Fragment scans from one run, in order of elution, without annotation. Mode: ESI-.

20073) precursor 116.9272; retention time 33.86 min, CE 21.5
71.0488 1%
73.0280 4%
99.9243 9%
100.9248 1%
116.9271 100%

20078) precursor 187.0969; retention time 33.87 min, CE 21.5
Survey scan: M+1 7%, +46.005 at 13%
99.9243 3%
125.0959 48%
126.0993 4%
142.8971 9%
143.0705 3%
143.8979 11%
158.8921 17%
159.8928 20%
169.0858 2%
187.0969 100%

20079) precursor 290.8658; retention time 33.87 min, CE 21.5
70.0566 5%
70.0610 3%
164.8883 11%
258.8757 100%
258.9040 2%
290.8659 3%

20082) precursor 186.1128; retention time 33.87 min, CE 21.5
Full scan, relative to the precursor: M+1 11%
71.9885 1%
115.0375 1%
125.0959 52%
139.8885 2%
142.0947 2%
142.8971 12%
158.8920 17%
186.1127 100%

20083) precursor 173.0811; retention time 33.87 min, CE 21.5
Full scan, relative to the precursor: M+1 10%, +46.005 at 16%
59.0122 6%
70.0568 17%
76.9575 3%
78.9532 4%
111.0802 56%
112.9841 7%
129.0540 4%
129.0909 6%
156.8936 4%
173.0810 100%

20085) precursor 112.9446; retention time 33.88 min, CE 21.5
68.9942 100%

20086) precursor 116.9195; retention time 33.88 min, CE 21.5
71.0486 8%
73.0280 41%
99.9243 100%
100.9245 8%

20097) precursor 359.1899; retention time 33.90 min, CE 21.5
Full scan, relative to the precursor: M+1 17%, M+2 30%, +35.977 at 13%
69.8911 100%
69.8954 89%
91.0203 17%
91.8999 16%
112.9841 60%
158.9742 19%
226.8206 15%
233.1655 88%
295.1815 40%
359.1855 50%

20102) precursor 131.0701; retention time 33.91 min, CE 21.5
85.0545 8%
85.0643 36%
87.0437 100%
113.9250 32%
125.1587 8%
131.0700 58%

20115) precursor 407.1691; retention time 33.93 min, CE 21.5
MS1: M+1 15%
68.9943 6%
112.9842 100%
278.1241 3%

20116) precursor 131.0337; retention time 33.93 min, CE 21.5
59.0122 12%
85.0643 38%
87.0436 100%
113.9250 30%
119.9487 9%
131.0336 37%

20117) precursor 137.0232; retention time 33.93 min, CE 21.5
93.0331 96%
93.0441 15%
108.0201 20%
137.0233 100%

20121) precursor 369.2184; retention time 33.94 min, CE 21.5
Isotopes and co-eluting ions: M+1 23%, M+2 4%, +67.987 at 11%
79.0228 4%
112.9841 10%
131.8391 4%
232.9857 35%
233.1654 77%
295.1814 100%
357.1796 5%

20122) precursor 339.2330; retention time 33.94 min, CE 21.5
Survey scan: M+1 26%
163.1115 4%
339.2330 100%

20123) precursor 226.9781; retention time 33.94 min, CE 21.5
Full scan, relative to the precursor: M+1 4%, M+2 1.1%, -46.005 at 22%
68.9942 8%
112.9842 100%

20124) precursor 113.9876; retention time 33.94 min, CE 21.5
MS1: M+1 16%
57.0330 4%
59.0488 6%
68.9942 100%
69.9976 90%
70.9235 5%
70.9277 2%
97.9300 3%
113.9877 17%

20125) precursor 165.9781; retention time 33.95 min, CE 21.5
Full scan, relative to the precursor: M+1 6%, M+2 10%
57.9744 1%
134.0058 1%
165.9781 100%

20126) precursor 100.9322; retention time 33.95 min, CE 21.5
57.0330 3%
100.9322 100%

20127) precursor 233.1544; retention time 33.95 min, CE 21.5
112.9841 12%
138.9988 34%
157.8844 6%
158.8923 5%
159.8926 8%
188.9420 6%
200.8652 6%
200.9395 21%
201.9402 22%
233.1551 100%

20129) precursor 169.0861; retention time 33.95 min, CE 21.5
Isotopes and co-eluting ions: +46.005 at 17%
71.0123 4%
71.0488 6%
83.0487 5%
97.0644 4%
123.0801 4%
125.0594 9%
125.0959 100%
126.0989 3%
169.0859 39%

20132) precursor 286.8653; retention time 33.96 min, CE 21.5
71.0761 12%
112.9843 11%
160.1587 3%
160.8879 14%
178.1352 2%
182.8004 3%
208.2434 2%
213.2048 2%
254.8754 100%
255.8759 5%

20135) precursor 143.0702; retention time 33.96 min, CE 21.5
61.9868 40%
75.0070 69%
78.8744 42%
99.0438 100%
123.8454 51%
143.0701 77%

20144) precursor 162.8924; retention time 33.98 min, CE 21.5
91.0207 1%
92.8743 1%
95.0389 1%
114.9404 1%
118.9913 3%
119.0488 4%
162.8925 100%

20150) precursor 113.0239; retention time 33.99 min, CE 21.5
59.0487 2%
68.9942 100%

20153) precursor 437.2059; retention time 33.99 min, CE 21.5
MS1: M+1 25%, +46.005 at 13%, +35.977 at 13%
68.9943 9%
112.9842 100%

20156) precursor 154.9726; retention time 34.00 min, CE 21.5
58.9899 12%
60.9856 28%
68.9942 17%
101.0369 2%
111.0437 2%
111.0800 2%
112.9842 100%
154.9727 2%

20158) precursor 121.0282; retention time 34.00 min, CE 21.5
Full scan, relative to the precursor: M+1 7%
50.0910 2%
50.1668 2%
52.4750 2%
59.1326 2%
61.2242 2%
69.5280 34%
94.0285 5%
97.8103 2%
121.0281 100%

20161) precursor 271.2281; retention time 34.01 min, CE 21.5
68.9942 4%
112.9842 100%
226.9793 2%
271.2279 91%

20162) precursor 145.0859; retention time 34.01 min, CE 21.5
83.0488 34%
99.0800 25%
99.9244 5%
100.9322 41%
101.0595 39%
101.9320 4%
115.9194 100%
116.9194 9%
116.9270 5%
145.0856 28%

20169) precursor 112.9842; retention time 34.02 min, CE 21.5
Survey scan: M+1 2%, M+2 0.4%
59.0488 2%
68.9942 100%
112.9842 10%

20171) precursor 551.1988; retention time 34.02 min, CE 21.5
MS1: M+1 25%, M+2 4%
68.9942 11%
69.9233 2%
112.9842 100%

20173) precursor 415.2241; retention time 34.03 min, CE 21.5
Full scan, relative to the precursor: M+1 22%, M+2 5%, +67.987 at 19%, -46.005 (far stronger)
100.0243 64%
112.9842 85%
137.0424 76%
198.0247 75%
212.9103 100%
244.2188 98%
277.8959 78%
387.3099 83%

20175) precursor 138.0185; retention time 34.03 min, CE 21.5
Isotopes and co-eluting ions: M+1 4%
94.0282 2%
96.9591 1%
108.0204 10%
111.0075 3%
138.0184 100%

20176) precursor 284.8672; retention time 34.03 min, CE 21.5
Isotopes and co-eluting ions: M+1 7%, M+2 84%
71.0365 4%
71.0408 4%
112.9842 8%
158.8895 10%
252.8770 100%
284.8666 3%

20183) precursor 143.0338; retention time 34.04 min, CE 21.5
75.0074 71%
99.0432 100%
101.8797 74%
113.9243 74%

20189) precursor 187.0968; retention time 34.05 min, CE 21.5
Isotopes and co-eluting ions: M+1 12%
59.0122 3%
99.9243 4%
125.0959 51%
126.0993 3%
142.8968 8%
143.8979 15%
158.8920 15%
159.8929 19%
169.0859 2%
187.0968 100%

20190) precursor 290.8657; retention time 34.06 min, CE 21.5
164.8880 13%
258.8757 100%
258.9042 2%
290.8651 3%

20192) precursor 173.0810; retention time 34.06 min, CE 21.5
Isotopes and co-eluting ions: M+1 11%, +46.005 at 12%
59.0123 6%
76.9572 2%
78.9529 6%
111.0801 59%
112.9843 9%
129.0907 6%
129.8781 3%
155.8861 3%
156.8938 6%
173.0809 100%

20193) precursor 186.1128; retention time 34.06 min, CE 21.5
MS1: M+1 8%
102.0115 1%
112.9842 2%
125.0959 65%
142.0948 2%
142.1224 2%
142.8971 13%
143.0703 2%
158.8921 18%
169.0860 3%
186.1128 100%

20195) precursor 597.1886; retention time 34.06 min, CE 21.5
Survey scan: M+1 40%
54.9574 3%
77.9996 3%
100.9323 20%
112.9841 20%
115.9194 50%
125.8363 3%
158.9745 100%
161.8006 3%
436.7757 3%

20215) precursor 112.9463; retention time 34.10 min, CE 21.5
59.0487 2%
68.9942 100%

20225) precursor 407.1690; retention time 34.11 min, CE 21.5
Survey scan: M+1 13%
68.9943 7%
112.9842 100%
170.8337 3%
235.2521 3%
330.7148 3%
399.8876 3%

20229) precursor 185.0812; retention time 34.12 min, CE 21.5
97.0644 6%
113.0955 4%
123.0801 6%
125.0959 18%
140.8988 68%
141.0908 54%
142.0953 3%
146.9143 3%
156.8938 100%
185.0811 41%

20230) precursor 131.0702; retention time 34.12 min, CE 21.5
58.0605 11%
59.0122 16%
85.0644 51%
87.0437 100%
99.9241 19%
113.0231 16%
113.9249 19%
131.0701 78%

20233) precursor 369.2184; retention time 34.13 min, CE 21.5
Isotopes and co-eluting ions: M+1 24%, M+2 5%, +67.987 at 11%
112.9839 6%
138.9988 6%
190.8955 4%
232.9861 32%
233.1658 73%
295.1817 100%
323.3279 4%
355.0468 5%

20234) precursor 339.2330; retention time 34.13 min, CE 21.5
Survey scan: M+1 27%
163.1114 4%
339.2329 100%

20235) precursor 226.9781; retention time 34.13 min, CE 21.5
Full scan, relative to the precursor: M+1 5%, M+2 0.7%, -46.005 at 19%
68.9943 7%
112.9842 100%

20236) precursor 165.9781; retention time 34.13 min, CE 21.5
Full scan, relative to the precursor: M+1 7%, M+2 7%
57.9744 1%
70.8995 1%
70.9037 1%
122.0601 1%
134.0060 1%
165.9781 100%

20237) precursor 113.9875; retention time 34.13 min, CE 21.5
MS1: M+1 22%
57.0331 4%
59.0488 7%
68.9942 100%
69.9976 87%
97.9298 2%
113.9875 17%

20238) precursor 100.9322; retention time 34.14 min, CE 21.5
57.0331 3%
100.9322 100%

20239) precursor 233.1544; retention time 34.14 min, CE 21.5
112.9842 12%
138.9989 33%
157.8843 5%
158.8920 7%
159.8929 8%
188.9424 6%
200.8656 4%
200.9394 22%
201.9403 24%
233.1524 100%

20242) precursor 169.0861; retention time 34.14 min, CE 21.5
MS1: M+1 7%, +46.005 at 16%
71.0487 10%
97.0645 7%
118.9855 3%
122.0821 3%
125.0592 10%
125.0958 100%
169.0861 40%

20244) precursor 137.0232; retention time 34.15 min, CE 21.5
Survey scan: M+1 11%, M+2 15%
51.9544 5%
93.0331 100%
93.0443 18%
108.0201 13%
137.0234 94%

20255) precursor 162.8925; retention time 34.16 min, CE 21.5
51.9332 1%
62.9495 1%
69.9058 10%
118.9913 4%
119.0491 5%
119.0563 1%
162.8924 100%

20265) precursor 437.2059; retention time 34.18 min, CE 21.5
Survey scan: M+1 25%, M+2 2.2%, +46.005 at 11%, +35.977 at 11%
68.9943 9%
112.9842 100%

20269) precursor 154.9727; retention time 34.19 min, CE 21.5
58.9899 11%
60.9856 27%
68.9942 19%
101.0367 3%
111.0802 2%
112.9842 100%
154.9731 2%

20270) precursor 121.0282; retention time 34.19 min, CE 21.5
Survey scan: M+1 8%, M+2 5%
61.9869 3%
66.9873 2%
93.1159 2%
94.0284 4%
121.0282 100%

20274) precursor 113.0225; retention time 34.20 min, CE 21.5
59.0488 2%
68.9942 100%

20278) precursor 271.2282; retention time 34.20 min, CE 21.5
68.9942 4%
112.9842 100%
225.2207 2%
226.9768 3%
271.2279 94%

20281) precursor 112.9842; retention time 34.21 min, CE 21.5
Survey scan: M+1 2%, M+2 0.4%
59.0487 2%
68.9942 100%
112.9842 9%

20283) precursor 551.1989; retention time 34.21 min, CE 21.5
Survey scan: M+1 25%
68.9942 11%
69.9208 2%
112.9842 100%

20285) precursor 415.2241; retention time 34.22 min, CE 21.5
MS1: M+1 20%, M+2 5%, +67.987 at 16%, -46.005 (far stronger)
68.9571 54%
72.0359 57%
112.9843 89%
212.9111 100%
242.9115 63%

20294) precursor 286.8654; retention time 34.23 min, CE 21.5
112.9843 12%
160.8881 10%
254.8754 100%
255.8743 4%

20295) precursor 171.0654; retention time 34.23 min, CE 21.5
68.9942 9%
74.9602 29%
76.9559 50%
102.9552 12%
109.0642 10%
112.9842 100%
126.8794 7%
127.0752 88%
127.1112 7%
171.0652 44%

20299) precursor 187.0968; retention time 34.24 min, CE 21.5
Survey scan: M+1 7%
59.0123 2%
99.9244 4%
125.0958 47%
126.0993 3%
142.8973 9%
143.0702 2%
143.8978 13%
158.8918 14%
159.8927 18%
187.0968 100%

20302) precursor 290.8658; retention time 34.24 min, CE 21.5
70.0562 4%
70.0606 4%
164.8880 12%
258.8757 100%
290.8651 2%

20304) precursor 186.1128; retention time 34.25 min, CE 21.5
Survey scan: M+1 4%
69.9371 2%
112.9844 2%
125.0959 58%
142.0945 2%
142.8969 13%
143.1058 2%
158.8918 17%
169.0860 2%
186.1127 100%

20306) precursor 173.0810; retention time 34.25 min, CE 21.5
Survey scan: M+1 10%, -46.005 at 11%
59.0122 4%
78.9529 7%
111.0802 56%
112.9842 9%
127.1115 5%
129.0543 5%
129.0906 3%
129.8780 3%
156.8940 6%
173.0810 100%

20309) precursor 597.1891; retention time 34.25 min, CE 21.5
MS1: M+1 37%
68.9942 3%
100.9323 15%
112.9839 13%
115.9195 43%
133.0683 3%
158.9745 100%

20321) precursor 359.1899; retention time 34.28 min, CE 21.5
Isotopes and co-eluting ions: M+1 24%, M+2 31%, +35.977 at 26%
69.8905 27%
69.8947 100%
112.9842 29%
219.9906 12%
233.1654 47%
274.0824 11%
295.1811 26%
327.2726 11%

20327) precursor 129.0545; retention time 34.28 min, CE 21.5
61.9868 24%
85.0279 100%
101.0227 33%
129.0542 29%

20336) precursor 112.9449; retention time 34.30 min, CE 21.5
59.0488 2%
68.9943 100%

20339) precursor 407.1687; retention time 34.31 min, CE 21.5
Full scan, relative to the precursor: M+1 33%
68.9324 3%
68.9942 9%
112.9842 100%
316.7202 3%
346.1788 3%

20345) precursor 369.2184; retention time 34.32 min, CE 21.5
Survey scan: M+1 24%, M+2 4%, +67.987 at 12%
112.9840 7%
142.8205 5%
232.9868 32%
233.1661 82%
295.1817 100%

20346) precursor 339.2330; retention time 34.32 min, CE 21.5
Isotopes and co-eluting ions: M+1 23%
163.1115 4%
339.2330 100%

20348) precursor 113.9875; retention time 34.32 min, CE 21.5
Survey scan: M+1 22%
57.0330 4%
59.0487 5%
68.9942 100%
69.9976 92%
70.9268 6%
97.9296 2%
113.9876 17%

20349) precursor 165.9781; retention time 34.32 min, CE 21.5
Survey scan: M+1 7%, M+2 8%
122.0320 1%
122.0598 1%
134.0058 1%
165.9781 100%

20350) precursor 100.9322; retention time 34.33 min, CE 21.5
98.1184 2%
100.9321 100%

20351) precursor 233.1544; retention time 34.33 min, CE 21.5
112.9843 12%
138.9988 36%
157.8843 6%
158.8929 4%
159.0652 4%
159.8930 7%
188.9426 6%
200.9395 24%
201.9402 27%
233.1523 100%

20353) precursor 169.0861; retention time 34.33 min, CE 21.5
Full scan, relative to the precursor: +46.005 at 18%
55.0170 2%
71.0487 9%
83.0482 3%
97.0642 8%
125.0596 9%
125.0958 100%
169.0861 48%

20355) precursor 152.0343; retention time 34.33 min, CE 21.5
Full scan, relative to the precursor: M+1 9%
78.9576 4%
108.0441 6%
109.0280 3%
152.0342 100%

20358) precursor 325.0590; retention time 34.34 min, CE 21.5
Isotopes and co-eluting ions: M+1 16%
112.9843 4%
120.9808 3%
143.0573 3%
162.0244 27%
163.0324 15%
171.8936 3%
171.9109 3%
281.2117 4%
325.0589 100%

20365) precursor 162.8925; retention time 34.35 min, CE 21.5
118.9914 3%
119.0489 5%
162.8925 100%

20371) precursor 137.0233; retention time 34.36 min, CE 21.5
71.0067 31%
93.0331 88%
93.0443 12%
108.0199 16%
137.0231 100%

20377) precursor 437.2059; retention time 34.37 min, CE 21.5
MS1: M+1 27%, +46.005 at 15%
68.9943 10%
112.9842 100%

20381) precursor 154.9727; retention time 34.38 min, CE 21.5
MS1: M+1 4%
58.9899 10%
60.9856 29%
68.9942 18%
101.0369 3%
112.9842 100%
154.9725 3%

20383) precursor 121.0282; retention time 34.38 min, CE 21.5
61.9869 2%
94.0283 4%
121.0282 100%

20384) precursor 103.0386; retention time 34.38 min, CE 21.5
57.0331 100%
59.0123 7%
59.0488 26%
61.9868 7%
103.0388 21%

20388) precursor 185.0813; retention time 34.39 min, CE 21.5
97.0645 6%
123.0802 8%
125.0962 20%
140.8987 53%
141.0909 50%
156.8938 100%
185.0810 37%

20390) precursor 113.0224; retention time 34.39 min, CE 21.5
59.0488 2%
68.9942 100%

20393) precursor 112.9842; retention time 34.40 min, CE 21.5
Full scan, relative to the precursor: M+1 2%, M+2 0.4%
59.0488 2%
68.9942 100%
112.9842 9%

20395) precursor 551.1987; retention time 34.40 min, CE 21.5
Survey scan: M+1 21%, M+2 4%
68.9942 10%
69.9238 2%
112.9842 100%

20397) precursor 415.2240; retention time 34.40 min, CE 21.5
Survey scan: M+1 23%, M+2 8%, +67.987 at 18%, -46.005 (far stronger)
63.9546 57%
112.9840 100%
196.8756 67%
366.3086 76%

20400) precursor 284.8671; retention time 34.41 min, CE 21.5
71.0364 3%
71.0406 7%
112.9845 10%
158.8894 10%
252.8769 100%
284.8661 3%

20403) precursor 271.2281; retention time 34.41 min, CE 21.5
68.9942 4%
112.9842 100%
177.8440 2%
271.2279 93%

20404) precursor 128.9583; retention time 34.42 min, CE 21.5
59.0207 13%
85.0281 100%
101.0234 22%

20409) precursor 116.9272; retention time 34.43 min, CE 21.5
71.0486 1%
73.0279 4%
99.9243 11%
100.9243 1%
116.9271 100%

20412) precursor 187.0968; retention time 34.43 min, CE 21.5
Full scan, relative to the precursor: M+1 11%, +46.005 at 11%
99.9243 4%
115.9195 3%
125.0958 49%
126.0993 4%
142.8968 9%
143.0701 3%
143.8977 13%
158.8921 14%
159.8928 20%
187.0969 100%

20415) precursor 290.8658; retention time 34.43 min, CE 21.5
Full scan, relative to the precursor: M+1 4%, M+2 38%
112.9842 2%
164.8880 11%
258.8757 100%
290.8658 3%

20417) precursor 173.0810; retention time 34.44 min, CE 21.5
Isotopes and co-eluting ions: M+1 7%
59.0122 4%
78.9530 6%
111.0441 3%
111.0802 53%
112.9842 8%
127.1114 3%
129.0909 5%
155.8862 3%
156.8937 5%
173.0810 100%

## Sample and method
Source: Solanum lycopersicum
Acquired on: Thermo Q Exactive Plus Orbitrap
Preparation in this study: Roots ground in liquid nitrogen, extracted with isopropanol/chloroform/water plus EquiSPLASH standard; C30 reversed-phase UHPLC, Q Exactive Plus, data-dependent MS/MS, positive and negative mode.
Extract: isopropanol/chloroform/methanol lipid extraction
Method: C30 reversed phase, negative mode
Treatment: control (no waterlogging)
Strain: Moneymaker
Material: roots
Study: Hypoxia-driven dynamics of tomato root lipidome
